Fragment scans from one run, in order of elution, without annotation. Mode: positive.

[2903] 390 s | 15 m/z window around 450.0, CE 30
Ion m/z	RelativeIntensity (%)
57.071	65.9
69.071	46.8
80.948	36.4
81.071	60.4
83.086	36.2
89.060	76.0
93.037	100.0
95.086	62.1
109.101	47.0
133.086	39.9
149.023	62.4
171.014	46.6
185.029	40.2
239.149	71.5
428.131	57.0
437.311	39.0
443.337	56.3
445.161	54.4

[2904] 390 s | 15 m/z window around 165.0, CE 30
Ion m/z	RelativeIntensity (%)
72.044	55.1
72.937	39.7
81.070	53.8
89.071	70.8
90.948	64.7
93.070	38.5
104.964	78.2
107.086	50.4
109.065	91.6
122.974	74.5
123.081	72.0
132.959	100.0
137.060	38.1
150.969	47.8
158.154	52.6
161.060	92.0
163.039	93.0
163.112	86.5

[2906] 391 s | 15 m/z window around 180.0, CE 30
Ion m/z	RelativeIntensity (%)
51.941	54.9
73.029	45.6
81.070	54.2
93.070	48.6
95.086	69.9
105.034	73.8
109.065	44.9
119.951	69.3
121.101	55.0
123.081	84.2
132.959	97.3
149.023	79.8
150.951	42.9
159.013	100.0
163.977	66.8
173.079	50.5
177.956	56.6
179.106	42.8

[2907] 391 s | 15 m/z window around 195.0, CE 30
Ion m/z	RelativeIntensity (%)
57.071	50.9
69.071	70.3
74.097	100.0
81.070	56.6
83.086	38.8
89.060	54.2
95.049	36.0
95.086	61.4
107.086	40.7
109.101	48.0
111.117	37.4
121.101	46.0
135.044	38.2
139.112	51.8
167.070	36.2
191.142	40.2
194.117	61.4
195.174	38.5

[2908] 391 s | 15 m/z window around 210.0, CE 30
Ion m/z	RelativeIntensity (%)
57.071	63.5
69.071	50.1
81.070	47.7
95.050	60.6
95.086	52.3
107.086	36.2
109.101	42.7
121.101	35.3
141.000	88.1
149.023	100.0
158.027	58.1
171.014	38.5
191.143	38.9
192.962	41.6
201.024	49.8
202.964	74.8
209.115	38.1
209.153	53.5

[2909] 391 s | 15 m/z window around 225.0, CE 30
Ion m/z	RelativeIntensity (%)
57.071	29.4
69.071	26.3
79.055	21.7
81.070	32.9
90.977	77.1
93.070	42.4
95.049	41.4
95.086	37.9
107.086	20.8
109.101	25.8
121.101	20.6
123.080	19.6
141.001	32.5
165.054	32.0
215.040	22.8
219.046	24.5
224.128	67.5
225.043	100.0

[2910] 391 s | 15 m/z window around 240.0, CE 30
Ion m/z	RelativeIntensity (%)
57.071	58.7
58.066	71.5
67.055	18.9
69.071	24.1
71.086	25.3
81.070	42.1
83.086	21.3
91.058	18.6
95.086	41.6
109.101	17.2
123.117	29.1
223.063	25.3
226.893	24.7
235.169	30.0
237.079	100.0
237.147	17.9
238.080	22.4
239.070	65.6

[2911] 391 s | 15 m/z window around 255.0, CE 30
Ion m/z	RelativeIntensity (%)
51.941	31.4
55.055	37.0
57.071	100.0
67.055	33.2
69.070	59.2
71.086	32.0
81.070	67.7
83.086	39.1
93.070	29.0
95.086	68.2
98.984	40.3
107.086	29.1
109.101	44.9
121.101	29.4
209.117	37.5
218.868	38.0
249.185	64.5
251.126	32.9

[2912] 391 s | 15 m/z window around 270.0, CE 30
Ion m/z	RelativeIntensity (%)
51.941	23.1
55.055	30.9
57.071	100.0
67.055	28.8
69.071	52.5
71.086	53.5
81.070	36.5
83.086	37.0
85.102	23.2
88.076	24.6
93.070	15.6
95.086	52.6
97.102	31.2
107.086	15.4
109.101	40.8
121.101	15.7
123.117	21.5
218.868	48.2

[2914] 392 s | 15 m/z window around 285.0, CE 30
Ion m/z	RelativeIntensity (%)
55.055	4.6
57.071	13.1
69.070	6.2
71.086	5.2
74.061	4.3
81.070	5.4
83.086	4.7
88.076	11.8
95.086	6.8
97.102	4.0
102.092	6.2
109.101	4.2
149.023	4.0
218.868	4.2
282.278	6.1
283.259	3.4
284.294	100.0
285.298	19.4

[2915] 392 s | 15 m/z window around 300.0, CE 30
Ion m/z	RelativeIntensity (%)
57.071	56.6
67.055	19.6
69.071	30.0
71.086	25.0
81.070	36.6
83.086	24.3
93.037	29.8
93.070	18.5
95.086	37.2
97.102	20.9
107.086	19.0
109.101	33.2
121.101	19.6
218.868	43.3
282.278	37.9
283.030	25.0
299.062	100.0
300.063	22.8

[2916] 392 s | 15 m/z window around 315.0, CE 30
Ion m/z	RelativeIntensity (%)
57.071	59.1
69.071	21.4
71.086	38.8
75.027	19.4
77.042	55.9
81.070	23.0
83.086	22.7
85.102	21.2
91.058	65.2
93.037	86.0
95.086	28.1
105.073	23.7
109.101	18.4
209.117	26.9
237.112	23.5
309.150	18.2
313.273	100.0
314.277	19.9

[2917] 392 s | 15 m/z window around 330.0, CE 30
Ion m/z	RelativeIntensity (%)
75.027	47.3
93.037	100.0
94.036	4.9
95.034	3.9
325.292	45.6
326.294	13.6

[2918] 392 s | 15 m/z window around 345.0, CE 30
Ion m/z	RelativeIntensity (%)
57.071	12.1
59.032	23.2
61.011	22.9
69.071	9.6
71.086	11.3
73.047	19.8
75.027	40.7
77.042	64.1
79.022	13.6
83.086	10.0
91.058	56.2
93.037	86.9
97.102	11.0
105.073	20.6
329.323	100.0
330.326	29.2
341.307	11.3
343.340	12.6

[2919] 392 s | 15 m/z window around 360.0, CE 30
Ion m/z	RelativeIntensity (%)
57.071	18.7
71.086	11.9
75.027	30.1
81.070	11.3
83.086	11.3
90.977	17.0
91.058	8.6
93.037	100.0
95.086	18.2
107.053	19.9
109.101	13.7
323.277	22.0
341.304	10.8
345.316	13.7
353.265	68.1
354.268	20.0
358.368	32.2
359.372	10.9

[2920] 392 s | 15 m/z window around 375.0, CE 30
Ion m/z	RelativeIntensity (%)
57.071	21.3
67.055	15.1
69.071	14.2
73.048	17.2
75.027	30.3
81.070	20.7
91.058	52.8
93.037	100.0
95.016	24.1
95.086	21.0
109.101	17.2
285.008	18.0
329.177	24.1
347.186	15.2
355.070	30.0
363.307	18.9
368.337	14.6
369.318	19.2

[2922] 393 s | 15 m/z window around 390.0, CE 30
Ion m/z	RelativeIntensity (%)
57.071	54.1
69.071	55.9
71.086	39.0
81.070	35.6
83.086	38.0
93.037	57.2
95.086	47.9
97.102	24.1
107.053	41.8
109.101	32.6
111.117	24.2
123.117	22.8
149.023	100.0
167.055	46.1
169.035	29.2
197.201	32.6
383.335	28.3
385.338	22.6

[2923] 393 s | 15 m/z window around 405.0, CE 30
Ion m/z	RelativeIntensity (%)
55.055	50.6
57.071	86.6
67.055	46.5
69.070	79.3
71.086	49.0
80.948	69.3
81.070	67.7
83.086	41.5
85.102	37.3
89.060	36.9
93.037	100.0
95.086	64.7
107.053	60.7
109.101	66.6
167.055	55.5
169.035	47.6
195.123	42.7
399.353	81.4

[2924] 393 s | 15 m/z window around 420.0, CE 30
Ion m/z	RelativeIntensity (%)
57.071	60.7
67.055	16.0
69.071	28.4
71.086	100.0
75.027	24.2
80.948	23.5
81.070	17.6
83.086	18.5
85.102	53.3
89.060	29.1
93.037	73.7
95.086	36.2
107.053	20.4
109.101	22.8
119.086	76.2
149.023	85.8
171.014	32.0
185.029	34.2

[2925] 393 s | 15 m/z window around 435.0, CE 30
Ion m/z	RelativeIntensity (%)
57.071	68.9
69.071	54.7
71.086	28.3
80.948	63.4
81.070	35.0
83.086	46.0
89.060	100.0
90.977	48.9
93.037	66.9
95.086	55.7
109.101	58.6
123.117	37.5
133.086	50.5
171.014	62.7
185.030	69.0
226.951	29.3
239.148	77.6
313.273	34.3

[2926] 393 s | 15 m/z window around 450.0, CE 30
Ion m/z	RelativeIntensity (%)
57.071	57.9
69.071	53.5
80.948	45.0
81.071	48.2
83.086	35.8
85.102	38.7
89.060	60.0
91.058	33.6
93.037	100.0
95.086	50.4
109.101	48.0
149.023	56.7
185.029	44.3
239.148	50.5
428.136	56.2
437.310	47.1
443.337	37.3
447.382	35.2

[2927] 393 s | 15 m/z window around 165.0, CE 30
Ion m/z	RelativeIntensity (%)
51.940	38.2
72.045	44.0
72.938	42.5
81.070	55.6
89.071	71.9
90.948	78.1
104.964	79.6
107.086	51.0
109.065	88.4
119.951	38.2
122.974	74.6
123.080	61.6
132.958	100.0
150.969	42.6
158.154	48.9
161.060	97.7
163.039	89.7
163.112	92.0

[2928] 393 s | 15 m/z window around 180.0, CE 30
Ion m/z	RelativeIntensity (%)
51.941	62.4
81.070	56.8
95.086	75.4
102.948	56.3
105.034	76.6
109.101	47.9
119.951	66.4
121.101	53.0
123.080	95.0
132.102	50.4
132.959	92.5
137.096	48.8
149.023	79.0
150.951	54.6
159.013	100.0
163.977	71.3
173.079	63.9
177.957	59.5

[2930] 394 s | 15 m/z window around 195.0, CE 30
Ion m/z	RelativeIntensity (%)
57.071	65.8
69.071	75.2
74.097	100.0
81.070	42.6
89.060	54.0
93.070	35.0
95.086	66.9
100.076	36.1
107.086	38.2
109.101	42.9
111.117	43.6
121.101	36.0
135.044	38.3
139.112	47.4
167.070	36.1
191.142	44.3
194.117	54.6
195.174	37.5

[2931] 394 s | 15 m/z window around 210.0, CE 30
Ion m/z	RelativeIntensity (%)
57.071	69.1
69.071	37.6
81.070	44.8
83.086	34.5
95.050	52.0
95.086	49.5
109.101	37.3
123.080	34.2
141.000	79.3
149.023	100.0
158.027	51.4
171.014	35.4
191.143	33.8
192.962	40.7
201.024	60.6
202.964	87.6
209.116	44.7
209.153	50.4

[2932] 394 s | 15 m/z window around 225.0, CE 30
Ion m/z	RelativeIntensity (%)
57.071	14.3
69.071	15.0
79.055	12.3
81.070	18.3
90.977	100.0
93.070	25.2
95.049	22.0
95.086	22.8
107.086	10.8
109.101	14.9
121.101	11.8
123.080	10.1
141.000	18.8
165.054	15.8
215.041	13.9
219.046	15.4
224.128	39.8
225.043	49.3

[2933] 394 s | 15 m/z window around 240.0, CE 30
Ion m/z	RelativeIntensity (%)
57.071	55.8
58.066	59.9
67.055	15.5
69.071	20.5
71.086	21.9
81.070	35.0
83.086	15.7
91.059	14.8
95.086	33.1
109.101	19.1
123.117	21.3
223.064	24.5
226.894	24.8
235.169	25.1
237.079	100.0
237.147	16.6
238.081	22.1
239.070	52.9

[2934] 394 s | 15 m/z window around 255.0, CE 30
Ion m/z	RelativeIntensity (%)
51.941	29.9
55.055	32.0
57.071	100.0
67.055	47.0
69.071	51.4
71.086	33.6
81.070	68.0
83.086	37.1
95.086	84.8
97.102	29.1
98.985	39.9
107.086	25.9
109.101	43.6
121.101	25.3
209.117	36.2
218.868	30.8
249.185	69.0
251.127	28.7

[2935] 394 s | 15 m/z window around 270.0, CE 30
Ion m/z	RelativeIntensity (%)
51.941	8.6
55.055	21.6
57.071	100.0
67.055	27.7
69.071	30.8
71.086	67.4
81.070	48.8
83.086	30.0
85.102	38.2
88.076	10.4
93.070	6.9
95.086	64.4
97.102	25.3
106.086	7.6
109.101	34.8
111.117	11.0
123.117	14.1
218.868	19.9

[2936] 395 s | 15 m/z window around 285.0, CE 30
Ion m/z	RelativeIntensity (%)
55.055	8.0
57.071	22.2
67.055	5.7
69.071	12.5
71.086	11.7
81.070	10.8
83.086	11.6
88.076	12.8
95.086	10.3
97.102	7.8
102.092	6.2
109.101	7.3
149.023	7.7
218.868	7.3
282.279	9.7
283.260	7.5
284.294	100.0
285.300	18.0

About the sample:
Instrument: Thermo Q Exactive Orbitrap
Study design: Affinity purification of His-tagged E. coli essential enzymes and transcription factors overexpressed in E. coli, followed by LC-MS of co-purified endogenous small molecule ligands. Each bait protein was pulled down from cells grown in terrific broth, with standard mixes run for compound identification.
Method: positive ion mode, C18 reversed phase
Material: small molecule standard mixes
Run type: standard
Sample: chromatography: Reversed phase; Thermo Hypersil GOLD aQ C18 (100 x 2.1mm,1.9um); pulldowngroup: standards
Project: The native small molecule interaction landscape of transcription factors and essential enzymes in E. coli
